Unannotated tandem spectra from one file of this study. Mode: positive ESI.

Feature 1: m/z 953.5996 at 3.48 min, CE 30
561.148 ... 3 / 904.949 ... 3 / 915.570 ... 5 / 918.560 ... 3 / 918.895 ... 3
920.074 ... 4 / 929.382 ... 5 / 932.591 ... 4 / 933.171 ... 5 / 935.987 ... 4
936.391 ... 6 / 937.332 ... 4 / 937.571 ... 4 / 941.260 ... 7 / 941.586 ... 8
941.835 ... 5 / 942.075 ... 6 / 942.992 ... 4 / 944.338 ... 5 / 944.582 ... 4
946.188 ... 10 / 946.387 ... 5 / 947.256 ... 13 / 947.593 ... 11 / 947.918 ... 10
948.595 ... 12 / 948.838 ... 16 / 949.088 ... 13 / 949.353 ... 14 / 949.590 ... 29
949.784 ... 17 / 949.985 ... 9 / 950.183 ... 9 / 950.376 ... 6 / 950.592 ... 7
953.594 ... 100

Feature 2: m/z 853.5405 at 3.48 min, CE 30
324.198 ... 2 / 379.237 ... 3 / 518.318 ... 3 / 533.583 ... 4 / 560.847 ... 3
657.155 ... 3 / 747.879 ... 3 / 823.261 ... 4 / 823.526 ... 3 / 827.264 ... 8
827.514 ... 6 / 831.521 ... 3 / 831.763 ... 4 / 832.021 ... 7 / 832.288 ... 3
832.514 ... 5 / 835.726 ... 3 / 842.525 ... 3 / 844.278 ... 8 / 844.524 ... 8
844.777 ... 3 / 847.190 ... 3 / 848.276 ... 6 / 848.525 ... 14 / 848.777 ... 26
849.031 ... 15 / 849.120 ... 4 / 849.277 ... 9 / 849.345 ... 4 / 849.527 ... 11
849.718 ... 4 / 849.935 ... 6 / 850.028 ... 5 / 850.326 ... 4 / 850.535 ... 5
853.531 ... 100

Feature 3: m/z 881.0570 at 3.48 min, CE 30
329.700 ... 4 / 361.221 ... 3 / 390.245 ... 4 / 415.319 ... 4 / 519.236 ... 3
531.662 ... 4 / 614.381 ... 5 / 620.122 ... 3 / 659.070 ... 4 / 682.441 ... 4
696.638 ... 3 / 704.679 ... 3 / 706.438 ... 4 / 709.689 ... 3 / 729.203 ... 3
829.995 ... 4 / 855.277 ... 7 / 859.282 ... 6 / 859.520 ... 6 / 866.820 ... 4
872.038 ... 10 / 872.294 ... 5 / 874.885 ... 5 / 875.734 ... 4 / 876.037 ... 11
876.292 ... 19 / 876.544 ... 34 / 876.788 ... 14 / 876.939 ... 12 / 877.034 ... 7
877.144 ... 9 / 877.352 ... 11 / 877.544 ... 17 / 877.743 ... 6 / 877.879 ... 5
881.044 ... 100

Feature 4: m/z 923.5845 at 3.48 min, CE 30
386.245 ... 2 / 472.299 ... 3 / 529.662 ... 2 / 545.844 ... 2 / 846.531 ... 2
888.558 ... 3 / 894.564 ... 2 / 897.312 ... 3 / 897.564 ... 5 / 901.562 ... 2
901.808 ... 3 / 902.067 ... 3 / 906.061 ... 4 / 911.572 ... 6 / 912.082 ... 4
912.564 ... 5 / 912.957 ... 2 / 914.073 ... 3 / 914.332 ... 8 / 914.559 ... 3
915.078 ... 3 / 915.968 ... 3 / 916.898 ... 3 / 917.238 ... 8 / 917.571 ... 8
917.906 ... 5 / 918.324 ... 8 / 918.574 ... 20 / 918.824 ... 21 / 919.084 ... 14
919.180 ... 4 / 919.311 ... 14 / 919.570 ... 16 / 919.776 ... 6 / 920.175 ... 6
923.575 ... 100

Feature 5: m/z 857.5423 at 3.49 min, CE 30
246.880 ... 3 / 323.700 ... 3 / 373.942 ... 2 / 438.330 ... 3 / 480.375 ... 3
496.314 ... 3 / 673.817 ... 3 / 793.995 ... 4 / 823.788 ... 3 / 833.699 ... 3
835.777 ... 7 / 836.028 ... 4 / 836.522 ... 4 / 838.705 ... 3 / 840.331 ... 3
845.535 ... 4 / 846.021 ... 4 / 848.034 ... 5 / 848.537 ... 6 / 849.027 ... 4
849.513 ... 5 / 850.530 ... 5 / 851.208 ... 6 / 852.537 ... 12 / 852.783 ... 21
853.036 ... 17 / 853.270 ... 5 / 853.348 ... 6 / 853.534 ... 5 / 853.733 ... 8
853.933 ... 4 / 854.135 ... 8 / 854.367 ... 9 / 854.689 ... 4 / 857.534 ... 100

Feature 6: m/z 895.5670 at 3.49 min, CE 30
737.718 ... 2 / 857.781 ... 2 / 861.195 ... 3 / 869.036 ... 2 / 869.540 ... 3
870.047 ... 2 / 870.549 ... 3 / 873.802 ... 3 / 874.036 ... 4 / 874.547 ... 5
877.955 ... 5 / 878.050 ... 2 / 878.153 ... 3 / 880.017 ... 2 / 880.545 ... 6
883.796 ... 2 / 884.056 ... 6 / 884.554 ... 4 / 886.062 ... 2 / 886.311 ... 5
886.553 ... 7 / 886.743 ... 2 / 888.134 ... 2 / 889.555 ... 3 / 889.881 ... 8
890.309 ... 3 / 890.560 ... 17 / 890.812 ... 12 / 891.060 ... 15 / 891.298 ... 5
891.355 ... 7 / 891.556 ... 19 / 891.763 ... 9 / 891.954 ... 11 / 892.157 ... 13
895.559 ... 100

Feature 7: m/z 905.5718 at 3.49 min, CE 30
292.216 ... 2 / 546.338 ... 2 / 551.091 ... 2 / 703.437 ... 2 / 812.006 ... 2
820.498 ... 2 / 876.551 ... 2 / 883.561 ... 3 / 884.047 ... 2 / 887.955 ... 2
888.141 ... 2 / 888.360 ... 3 / 888.550 ... 2 / 889.543 ... 2 / 890.556 ... 2
891.041 ... 2 / 893.559 ... 2 / 896.146 ... 3 / 896.306 ... 6 / 896.557 ... 7
897.552 ... 2 / 898.891 ... 3 / 899.227 ... 3 / 899.561 ... 3 / 899.892 ... 2
900.315 ... 2 / 900.556 ... 7 / 900.803 ... 14 / 901.061 ... 14 / 901.314 ... 6
901.560 ... 3 / 901.760 ... 8 / 901.971 ... 10 / 902.166 ... 2 / 902.379 ... 6
905.563 ... 100

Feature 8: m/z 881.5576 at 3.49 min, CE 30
400.755 ... 2 / 687.429 ... 2 / 850.533 ... 2 / 851.032 ... 4 / 851.292 ... 2
855.285 ... 5 / 855.543 ... 3 / 859.539 ... 3 / 859.793 ... 3 / 860.040 ... 5
864.131 ... 4 / 864.338 ... 2 / 864.546 ... 3 / 864.734 ... 3 / 867.046 ... 2
869.791 ... 2 / 870.039 ... 4 / 872.294 ... 6 / 872.549 ... 4 / 872.804 ... 4
873.046 ... 3 / 874.340 ... 3 / 874.544 ... 4 / 874.871 ... 2 / 875.205 ... 4
875.551 ... 5 / 876.300 ... 3 / 876.547 ... 17 / 876.798 ... 19 / 877.055 ... 9
877.302 ... 12 / 877.552 ... 13 / 877.746 ... 8 / 877.953 ... 5 / 878.348 ... 2
881.550 ... 100

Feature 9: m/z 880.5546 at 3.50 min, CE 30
352.353 ... 3 / 462.961 ... 3 / 818.049 ... 3 / 842.812 ... 3 / 854.534 ... 4
858.523 ... 3 / 859.525 ... 5 / 863.533 ... 4 / 868.538 ... 4 / 871.530 ... 8
872.545 ... 4 / 875.787 ... 5 / 876.027 ... 4 / 876.296 ... 11 / 876.544 ... 10
876.934 ... 7 / 877.147 ... 5 / 877.716 ... 6 / 880.547 ... 100

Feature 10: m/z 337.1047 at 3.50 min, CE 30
66.058 ... 36 / 193.034 ... 33 / 324.352 ... 41 / 337.104 ... 100

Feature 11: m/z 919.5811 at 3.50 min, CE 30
820.761 ... 1 / 884.798 ... 1 / 884.888 ... 1 / 885.222 ... 1 / 894.062 ... 1
894.572 ... 1 / 896.555 ... 1 / 897.564 ... 2 / 897.799 ... 2 / 898.059 ... 3
898.306 ... 1 / 898.566 ... 3 / 901.767 ... 2 / 903.314 ... 2 / 904.227 ... 3
904.563 ... 3 / 907.902 ... 3 / 908.234 ... 1 / 908.558 ... 2 / 910.173 ... 1
910.321 ... 3 / 910.563 ... 6 / 911.066 ... 2 / 912.899 ... 3 / 913.239 ... 4
913.573 ... 11 / 913.905 ... 6 / 914.306 ... 1 / 914.568 ... 8 / 914.823 ... 8
915.069 ... 14 / 915.317 ... 9 / 915.561 ... 2 / 915.769 ... 3 / 915.964 ... 1
919.574 ... 100

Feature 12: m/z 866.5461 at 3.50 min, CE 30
334.210 ... 3 / 366.224 ... 4 / 779.278 ... 3 / 840.296 ... 3 / 844.770 ... 3
845.279 ... 4 / 845.525 ... 4 / 848.517 ... 8 / 849.116 ... 5 / 857.533 ... 22
858.529 ... 5 / 859.033 ... 5 / 860.205 ... 7 / 860.526 ... 6 / 861.779 ... 12
862.035 ... 9 / 862.267 ... 5 / 862.535 ... 16 / 862.740 ... 12 / 862.937 ... 10
863.132 ... 15 / 863.531 ... 6 / 863.699 ... 5 / 866.537 ... 100

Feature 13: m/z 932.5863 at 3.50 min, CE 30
420.497 ... 4 / 813.258 ... 5 / 845.773 ... 4 / 880.116 ... 3 / 881.336 ... 3
891.155 ... 4 / 903.548 ... 3 / 907.064 ... 4 / 911.349 ... 4 / 911.570 ... 4
912.173 ... 4 / 912.573 ... 4 / 916.062 ... 4 / 916.806 ... 5 / 919.072 ... 4
919.325 ... 4 / 922.971 ... 6 / 923.560 ... 8 / 923.741 ... 4 / 924.574 ... 6
924.752 ... 6 / 924.955 ... 4 / 925.714 ... 4 / 926.236 ... 4 / 926.576 ... 4
927.567 ... 5 / 927.823 ... 18 / 928.074 ... 11 / 928.377 ... 13 / 928.572 ... 7
928.766 ... 11 / 928.977 ... 7 / 929.180 ... 13 / 929.388 ... 8 / 929.569 ... 6
932.578 ... 100

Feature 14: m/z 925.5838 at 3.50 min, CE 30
471.298 ... 4 / 558.865 ... 4 / 819.510 ... 4 / 887.760 ... 4 / 895.299 ... 4
900.054 ... 6 / 903.311 ... 5 / 904.557 ... 6 / 904.771 ... 6 / 907.555 ... 4
907.775 ... 6 / 908.562 ... 7 / 910.401 ... 4 / 912.368 ... 4 / 912.561 ... 8
914.908 ... 4 / 916.376 ... 6 / 916.575 ... 9 / 917.060 ... 5 / 917.755 ... 4
918.907 ... 4 / 919.242 ... 10 / 919.402 ... 4 / 919.577 ... 7 / 919.732 ... 5
920.577 ... 5 / 920.821 ... 16 / 921.073 ... 16 / 921.177 ... 8 / 921.367 ... 10
921.574 ... 20 / 921.778 ... 13 / 921.975 ... 13 / 922.174 ... 10 / 922.720 ... 4
925.573 ... 100

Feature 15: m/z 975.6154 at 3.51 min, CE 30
688.433 ... 2 / 932.589 ... 2 / 945.086 ... 2 / 945.580 ... 2 / 949.344 ... 3
949.590 ... 4 / 949.853 ... 2 / 953.850 ... 2 / 954.081 ... 2 / 957.788 ... 2
957.994 ... 2 / 960.252 ... 2 / 961.346 ... 4 / 961.846 ... 2 / 962.357 ... 2
963.598 ... 3 / 963.945 ... 3 / 964.344 ... 3 / 964.597 ... 4 / 966.354 ... 4
966.598 ... 6 / 967.094 ... 3 / 967.994 ... 3 / 969.276 ... 5 / 969.606 ... 5
969.944 ... 3 / 970.365 ... 2 / 970.607 ... 10 / 970.856 ... 14 / 971.107 ... 17
971.354 ... 9 / 971.605 ... 12 / 971.804 ... 3 / 971.996 ... 3 / 972.200 ... 3
975.608 ... 100

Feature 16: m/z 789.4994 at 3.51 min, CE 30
249.158 ... 4 / 284.123 ... 2 / 306.856 ... 2 / 316.695 ... 2 / 463.283 ... 3
513.159 ... 2 / 620.227 ... 2 / 754.803 ... 4 / 763.977 ... 3 / 764.474 ... 2
772.484 ... 3 / 774.671 ... 3 / 777.487 ... 6 / 783.154 ... 9 / 783.485 ... 15
783.824 ... 4 / 784.486 ... 3 / 784.742 ... 8 / 784.988 ... 7 / 785.493 ... 5
785.883 ... 2 / 786.080 ... 4 / 786.484 ... 3 / 789.494 ... 100

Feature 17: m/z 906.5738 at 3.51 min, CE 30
518.973 ... 3 / 833.279 ... 3 / 876.800 ... 3 / 877.907 ... 3 / 880.556 ... 3
881.272 ... 3 / 885.323 ... 4 / 885.563 ... 5 / 888.764 ... 3 / 889.046 ... 3
889.155 ... 4 / 891.556 ... 4 / 893.062 ... 3 / 894.238 ... 6 / 894.553 ... 3
895.565 ... 4 / 896.825 ... 3 / 897.067 ... 6 / 897.305 ... 4 / 897.564 ... 9
897.819 ... 5 / 898.955 ... 5 / 899.349 ... 3 / 900.237 ... 6 / 900.563 ... 5
900.907 ... 5 / 901.316 ... 8 / 901.565 ... 11 / 901.821 ... 17 / 902.067 ... 20
902.335 ... 8 / 902.567 ... 10 / 902.764 ... 9 / 903.167 ... 7 / 906.567 ... 100

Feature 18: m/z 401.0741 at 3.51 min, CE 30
52.945 ... 18 / 53.028 ... 18 / 58.905 ... 20 / 72.047 ... 19 / 132.980 ... 30
144.980 ... 24 / 172.975 ... 27 / 227.021 ... 60 / 237.197 ... 19 / 239.006 ... 35
267.001 ... 48 / 355.068 ... 100 / 373.079 ... 23

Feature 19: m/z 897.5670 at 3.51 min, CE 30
291.283 ... 6 / 323.277 ... 6 / 478.881 ... 7 / 699.436 ... 9 / 723.455 ... 7
741.792 ... 6 / 757.591 ... 6 / 876.946 ... 7 / 883.547 ... 9 / 887.401 ... 7
889.685 ... 7 / 891.881 ... 9 / 892.311 ... 7 / 893.049 ... 13 / 893.310 ... 15
893.548 ... 23 / 893.752 ... 10 / 893.878 ... 7 / 894.691 ... 11 / 897.555 ... 100

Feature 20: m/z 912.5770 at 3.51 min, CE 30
336.709 ... 3 / 865.544 ... 4 / 872.201 ... 3 / 882.554 ... 4 / 886.556 ... 5
891.054 ... 3 / 891.316 ... 3 / 899.561 ... 3 / 900.562 ... 6 / 900.818 ... 4
901.061 ... 5 / 901.314 ... 4 / 901.571 ... 4 / 903.065 ... 4 / 903.315 ... 9
903.566 ... 13 / 903.811 ... 6 / 904.068 ... 5 / 904.963 ... 4 / 905.157 ... 3
905.364 ... 5 / 905.567 ... 5 / 906.233 ... 12 / 906.574 ... 3 / 906.903 ... 5
907.323 ... 8 / 907.570 ... 16 / 907.822 ... 18 / 908.069 ... 15 / 908.325 ... 15
908.568 ... 16 / 908.764 ... 9 / 908.971 ... 7 / 909.169 ... 9 / 909.397 ... 4
912.573 ... 100

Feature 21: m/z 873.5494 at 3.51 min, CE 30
268.168 ... 3 / 281.174 ... 2 / 287.174 ... 2 / 335.944 ... 2 / 405.248 ... 4
410.257 ... 3 / 414.254 ... 2 / 425.771 ... 2 / 487.063 ... 2 / 581.504 ... 2
764.464 ... 2 / 843.519 ... 3 / 847.523 ... 3 / 851.528 ... 4 / 855.735 ... 3
856.538 ... 5 / 860.532 ... 3 / 861.208 ... 3 / 861.531 ... 6 / 862.035 ... 4
862.534 ... 3 / 865.040 ... 4 / 866.877 ... 4 / 867.203 ... 12 / 867.537 ... 13
867.872 ... 5 / 868.543 ... 6 / 868.788 ... 5 / 869.038 ... 10 / 869.281 ... 8
869.540 ... 7 / 869.741 ... 8 / 869.941 ... 5 / 870.135 ... 3 / 870.336 ... 3
873.541 ... 100

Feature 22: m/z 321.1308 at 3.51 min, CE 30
303.494 ... 1 / 321.131 ... 100

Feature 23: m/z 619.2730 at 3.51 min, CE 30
321.131 ... 100

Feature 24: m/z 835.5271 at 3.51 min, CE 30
296.002 ... 4 / 323.700 ... 4 / 351.008 ... 3 / 459.686 ... 5 / 562.007 ... 4
562.861 ... 5 / 806.833 ... 4 / 813.508 ... 4 / 813.766 ... 5 / 818.112 ... 4
818.497 ... 5 / 824.158 ... 4 / 827.924 ... 5 / 828.770 ... 5 / 829.517 ... 16
829.859 ... 4 / 830.517 ... 12 / 830.752 ... 8 / 831.011 ... 9 / 831.522 ... 6
831.723 ... 6 / 831.916 ... 8 / 832.116 ... 16 / 832.330 ... 5 / 832.677 ... 5
832.843 ... 4 / 835.524 ... 100

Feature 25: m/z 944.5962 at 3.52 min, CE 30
716.051 ... 4 / 718.449 ... 3 / 784.251 ... 3 / 861.203 ... 4 / 892.817 ... 4
918.323 ... 5 / 918.575 ... 7 / 923.075 ... 5 / 923.381 ... 5 / 923.583 ... 5
924.566 ... 4 / 927.388 ... 4 / 932.262 ... 4 / 932.583 ... 6 / 932.820 ... 4
933.076 ... 5 / 933.977 ... 5 / 935.081 ... 4 / 935.340 ... 11 / 935.576 ... 10
935.837 ... 4 / 936.988 ... 4 / 937.175 ... 5 / 937.591 ... 9 / 937.781 ... 6
937.918 ... 7 / 938.582 ... 4 / 939.334 ... 6 / 939.587 ... 29 / 939.837 ... 30
940.088 ... 15 / 940.348 ... 10 / 940.586 ... 12 / 940.990 ... 6 / 941.180 ... 6
944.588 ... 100

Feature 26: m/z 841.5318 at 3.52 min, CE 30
253.257 ... 3 / 255.159 ... 5 / 257.310 ... 3 / 336.707 ... 7 / 405.208 ... 4
418.974 ... 4 / 419.015 ... 4 / 656.422 ... 4 / 674.637 ... 4 / 682.924 ... 4
713.447 ... 4 / 806.501 ... 4 / 814.999 ... 5 / 818.691 ... 4 / 819.518 ... 6
820.014 ... 5 / 823.720 ... 4 / 824.313 ... 4 / 829.181 ... 12 / 829.515 ... 9
830.498 ... 4 / 832.515 ... 6 / 834.843 ... 11 / 835.187 ... 19 / 835.520 ... 18
835.852 ... 9 / 836.516 ... 11 / 836.760 ... 6 / 837.013 ... 12 / 837.266 ... 7
837.518 ... 4 / 841.526 ... 100

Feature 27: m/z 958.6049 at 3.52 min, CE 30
906.822 ... 3 / 920.576 ... 3 / 929.576 ... 3 / 933.786 ... 3 / 933.982 ... 3
937.582 ... 3 / 937.994 ... 4 / 938.190 ... 3 / 940.592 ... 4 / 941.192 ... 5
941.391 ... 7 / 946.590 ... 5 / 946.927 ... 3 / 947.595 ... 6 / 949.351 ... 6
949.590 ... 6 / 949.840 ... 4 / 950.087 ... 3 / 950.997 ... 3 / 951.190 ... 4
951.786 ... 3 / 952.262 ... 5 / 952.590 ... 7 / 952.928 ... 4 / 953.600 ... 13
953.844 ... 15 / 954.100 ... 10 / 954.354 ... 10 / 954.392 ... 9 / 954.596 ... 20
954.790 ... 13 / 954.990 ... 9 / 955.177 ... 8 / 955.398 ... 5 / 955.590 ... 4
958.596 ... 100

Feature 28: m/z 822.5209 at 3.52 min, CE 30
268.168 ... 3 / 281.175 ... 2 / 304.695 ... 2 / 529.663 ... 2 / 569.358 ... 2
594.015 ... 2 / 624.144 ... 2 / 646.399 ... 2 / 778.730 ... 2 / 791.997 ... 3
792.243 ... 3 / 796.505 ... 4 / 804.305 ... 2 / 804.913 ... 2 / 807.172 ... 2
807.500 ... 4 / 810.504 ... 4 / 811.506 ... 3 / 813.007 ... 5 / 813.247 ... 3
813.511 ... 8 / 814.013 ... 4 / 815.115 ... 3 / 815.845 ... 3 / 816.186 ... 5
816.849 ... 4 / 817.260 ... 2 / 817.513 ... 15 / 817.761 ... 17 / 818.015 ... 9
818.255 ... 14 / 818.514 ... 7 / 818.715 ... 7 / 818.912 ... 4 / 819.505 ... 2
822.518 ... 100

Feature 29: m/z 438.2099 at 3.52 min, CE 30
74.097 ... 11 / 140.068 ... 100

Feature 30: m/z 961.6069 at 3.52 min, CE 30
931.080 ... 6 / 934.584 ... 6 / 940.077 ... 9 / 940.574 ... 6 / 943.930 ... 6
944.585 ... 10 / 946.383 ... 6 / 946.747 ... 8 / 948.967 ... 6 / 949.237 ... 5
949.590 ... 6 / 950.071 ... 6 / 950.588 ... 10 / 951.092 ... 6 / 952.086 ... 8
952.182 ... 5 / 952.362 ... 6 / 952.583 ... 10 / 952.786 ... 5 / 953.000 ... 7
953.339 ... 5 / 953.585 ... 11 / 953.761 ... 5 / 954.595 ... 6 / 955.426 ... 5
955.592 ... 6 / 956.343 ... 11 / 956.599 ... 21 / 956.850 ... 19 / 957.092 ... 12
957.372 ... 10 / 957.601 ... 25 / 957.788 ... 13 / 958.088 ... 10 / 958.426 ... 10
961.596 ... 100

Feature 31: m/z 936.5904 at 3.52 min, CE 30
651.154 ... 2 / 786.490 ... 2 / 906.311 ... 2 / 910.564 ... 3 / 910.821 ... 3
911.075 ... 2 / 914.575 ... 2 / 915.077 ... 4 / 918.577 ... 2 / 918.976 ... 3
919.374 ... 2 / 919.574 ... 5 / 921.564 ... 2 / 921.905 ... 2 / 925.068 ... 3
925.327 ... 3 / 926.975 ... 2 / 927.372 ... 3 / 927.576 ... 8 / 928.767 ... 2
928.980 ... 4 / 929.382 ... 4 / 929.581 ... 3 / 930.578 ... 3 / 931.338 ... 3
931.574 ... 5 / 931.831 ... 8 / 932.079 ... 11 / 932.317 ... 11 / 932.580 ... 10
932.784 ... 11 / 932.979 ... 6 / 933.165 ... 7 / 933.398 ... 5 / 933.579 ... 3
936.582 ... 100

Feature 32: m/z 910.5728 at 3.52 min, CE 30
255.159 ... 3 / 268.168 ... 2 / 360.225 ... 2 / 377.235 ... 3 / 696.028 ... 2
845.508 ... 2 / 853.540 ... 2 / 888.556 ... 4 / 889.549 ... 4 / 893.355 ... 4
893.557 ... 2 / 895.875 ... 2 / 898.561 ... 5 / 898.813 ... 6 / 899.059 ... 6
899.306 ... 3 / 900.958 ... 4 / 901.059 ... 2 / 901.565 ... 8 / 901.828 ... 2
903.892 ... 3 / 904.226 ... 10 / 904.564 ... 15 / 904.899 ... 7 / 905.317 ... 3
905.564 ... 11 / 905.821 ... 13 / 905.910 ... 3 / 906.067 ... 12 / 906.302 ... 2
906.564 ... 9 / 906.758 ... 3 / 906.963 ... 7 / 907.164 ... 4 / 907.360 ... 2
910.565 ... 100

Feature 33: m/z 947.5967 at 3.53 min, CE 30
290.182 ... 1 / 836.020 ... 2 / 900.560 ... 1 / 906.564 ... 1 / 917.070 ... 1
921.322 ... 2 / 921.586 ... 2 / 925.829 ... 2 / 926.086 ... 2 / 926.327 ... 1
926.565 ... 2 / 933.589 ... 2 / 934.330 ... 1 / 934.981 ... 1 / 935.579 ... 3
936.083 ... 3 / 936.331 ... 4 / 937.958 ... 2 / 938.079 ... 2 / 938.342 ... 2
938.584 ... 5 / 939.084 ... 4 / 940.912 ... 2 / 941.250 ... 7 / 941.588 ... 6
941.924 ... 3 / 942.591 ... 9 / 942.837 ... 9 / 943.089 ... 15 / 943.336 ... 9
943.587 ... 7 / 943.792 ... 4 / 943.987 ... 2 / 944.181 ... 2 / 944.398 ... 2
947.591 ... 100

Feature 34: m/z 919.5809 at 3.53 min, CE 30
255.312 ... 4 / 334.211 ... 4 / 360.922 ... 5 / 470.927 ... 4 / 552.293 ... 4
630.393 ... 4 / 723.454 ... 4 / 840.908 ... 4 / 879.742 ... 4 / 890.549 ... 5
892.600 ... 5 / 898.054 ... 6 / 901.754 ... 8 / 902.152 ... 4 / 902.366 ... 5
903.890 ... 8 / 905.335 ... 6 / 908.306 ... 4 / 909.954 ... 7 / 910.154 ... 9
910.340 ... 4 / 910.546 ... 5 / 910.959 ... 5 / 912.360 ... 6 / 914.572 ... 14
914.813 ... 10 / 915.073 ... 18 / 915.321 ... 12 / 915.570 ... 11 / 915.966 ... 8
916.058 ... 4 / 916.152 ... 7 / 919.573 ... 100

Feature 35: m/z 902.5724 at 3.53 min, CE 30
571.357 ... 3 / 683.432 ... 3 / 845.523 ... 3 / 872.539 ... 4 / 876.276 ... 3
877.041 ... 4 / 880.548 ... 6 / 881.305 ... 4 / 886.876 ... 3 / 887.221 ... 3
891.216 ... 3 / 893.304 ... 5 / 893.552 ... 8 / 894.052 ... 4 / 894.766 ... 3
894.950 ... 6 / 895.217 ... 4 / 895.356 ... 5 / 895.564 ... 4 / 895.755 ... 3
896.224 ... 4 / 896.550 ... 4 / 896.894 ... 4 / 897.559 ... 10 / 897.812 ... 14
898.059 ... 16 / 898.310 ... 4 / 898.554 ... 20 / 898.749 ... 11 / 898.959 ... 5
899.058 ... 5 / 899.163 ... 9 / 899.381 ... 4 / 899.552 ... 6 / 899.709 ... 4
902.559 ... 100

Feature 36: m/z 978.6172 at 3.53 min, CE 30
914.294 ... 3 / 952.083 ... 3 / 952.593 ... 5 / 953.099 ... 3 / 954.201 ... 4
954.400 ... 4 / 957.099 ... 3 / 957.597 ... 5 / 960.803 ... 5 / 961.092 ... 3
961.407 ... 4 / 961.599 ... 6 / 963.595 ... 3 / 963.772 ... 4 / 964.602 ... 5
965.600 ... 4 / 966.845 ... 3 / 967.609 ... 4 / 969.604 ... 9 / 969.844 ... 6
971.216 ... 4 / 971.420 ... 5 / 972.941 ... 4 / 973.355 ... 3 / 973.605 ... 10
973.861 ... 15 / 974.108 ... 13 / 974.364 ... 12 / 974.609 ... 16 / 974.804 ... 10
975.016 ... 8 / 975.208 ... 7 / 975.410 ... 9 / 975.596 ... 3 / 975.938 ... 5
978.607 ... 100

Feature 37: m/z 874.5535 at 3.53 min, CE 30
777.150 ... 3 / 844.526 ... 4 / 845.529 ... 3 / 848.290 ... 3 / 848.529 ... 7
848.787 ... 5 / 850.129 ... 4 / 850.330 ... 3 / 850.737 ... 4 / 852.782 ... 4
853.030 ... 3 / 853.537 ... 7 / 857.042 ... 4 / 857.539 ... 3 / 859.536 ... 5
863.037 ... 5 / 863.534 ... 5 / 864.954 ... 4 / 865.543 ... 7 / 866.041 ... 5
866.740 ... 3 / 866.934 ... 3 / 867.538 ... 3 / 868.210 ... 10 / 868.552 ... 7
869.298 ... 3 / 869.548 ... 8 / 869.797 ... 18 / 870.046 ... 18 / 870.301 ... 12
870.547 ... 7 / 870.738 ... 9 / 870.937 ... 5 / 871.141 ... 10 / 871.348 ... 4
874.547 ... 100

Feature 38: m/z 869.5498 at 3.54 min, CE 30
323.700 ... 3 / 379.234 ... 3 / 477.298 ... 3 / 548.667 ... 3 / 585.358 ... 3
710.630 ... 3 / 759.476 ... 3 / 835.115 ... 3 / 840.527 ... 4 / 840.859 ... 4
849.188 ... 4 / 857.530 ... 8 / 858.028 ... 3 / 858.288 ... 3 / 860.123 ... 5
860.335 ... 3 / 860.533 ... 5 / 861.940 ... 4 / 862.149 ... 4 / 862.333 ... 3
862.882 ... 4 / 863.204 ... 10 / 863.542 ... 17 / 863.876 ... 7 / 864.531 ... 8
864.792 ... 8 / 865.030 ... 11 / 865.273 ... 7 / 865.357 ... 5 / 865.540 ... 15
865.735 ... 18 / 865.939 ... 7 / 866.133 ... 5 / 866.348 ... 3 / 866.542 ... 8
869.541 ... 100

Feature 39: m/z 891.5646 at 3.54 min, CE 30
537.817 ... 2 / 709.689 ... 2 / 759.730 ... 2 / 806.499 ... 2 / 861.296 ... 2
861.524 ... 2 / 863.551 ... 2 / 865.537 ... 3 / 867.141 ... 3 / 869.547 ... 3
869.799 ... 2 / 870.296 ... 4 / 870.743 ... 2 / 875.543 ... 2 / 876.547 ... 3
878.543 ... 3 / 879.794 ... 4 / 880.049 ... 4 / 882.154 ... 3 / 882.545 ... 4
884.875 ... 2 / 885.220 ... 7 / 885.554 ... 4 / 885.883 ... 5 / 886.309 ... 3
886.557 ... 10 / 886.804 ... 12 / 887.054 ... 14 / 887.307 ... 10 / 887.558 ... 13
887.752 ... 7 / 887.953 ... 8 / 888.153 ... 8 / 888.360 ... 3 / 888.546 ... 2
891.559 ... 100

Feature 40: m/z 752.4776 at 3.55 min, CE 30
269.872 ... 2 / 275.175 ... 2 / 292.023 ... 2 / 296.927 ... 2 / 308.199 ... 2
310.695 ... 2 / 372.224 ... 2 / 429.935 ... 2 / 529.828 ... 3 / 689.434 ... 2
730.961 ... 2 / 731.457 ... 2 / 734.845 ... 2 / 742.965 ... 3 / 743.461 ... 3
743.721 ... 3 / 746.131 ... 9 / 746.465 ... 11 / 746.801 ... 6 / 747.721 ... 5
747.967 ... 5 / 748.221 ... 6 / 748.471 ... 5 / 748.875 ... 3 / 749.473 ... 3
752.472 ... 100
